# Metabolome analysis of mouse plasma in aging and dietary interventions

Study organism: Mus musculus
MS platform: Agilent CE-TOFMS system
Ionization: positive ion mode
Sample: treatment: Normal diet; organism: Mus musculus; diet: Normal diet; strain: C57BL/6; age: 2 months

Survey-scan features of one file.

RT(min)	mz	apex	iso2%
34.16	65.902	9.8e3	-
34.16	297.245	2.6e3	-
34.17	151.088	3.9e3	-
34.19	425.212	7.1e3	-
34.19	66.832	3.6e3	-
34.19	129.034	2.6e3	-
34.22	83.149	2.7e3	-
34.23	182.038	2.6e3	-
34.24	66.028	8.7e3	-
34.28	66.160	1.3e4	-
34.31	65.893	1.0e4	-
34.31	165.063	5.1e3	-
34.31	162.995	4.2e3	-
34.31	66.992	3.1e3	-
34.32	135.027	3.0e3	-
34.33	66.230	8.4e3	-
34.34	66.672	4.3e3	-
34.35	66.738	4.0e3	-
34.37	457.353	3.3e3	-
34.37	297.238	2.6e3	-
34.38	65.986	9.2e3	-
34.41	421.354	2.9e3	-
34.42	64.985	2.7e3	-
34.43	151.089	4.7e3	-
34.43	67.313	2.7e3	-
34.44	129.034	2.6e3	-
34.47	67.180	3.4e3	-
34.51	55.037	1.2e4	-
34.51	65.981	9.1e3	-
34.51	83.149	2.9e3	-
34.52	66.371	6.3e3	-
34.56	66.352	6.2e3	-
34.58	135.027	3.2e3	-
34.63	116.991	6.9e3	-
34.63	162.991	5.2e3	-
34.63	165.013	2.6e3	-
34.64	65.841	1.2e4	-
34.64	413.323	3.6e3	-
34.64	66.917	3.5e3	-
34.64	84.962	3.4e3	-
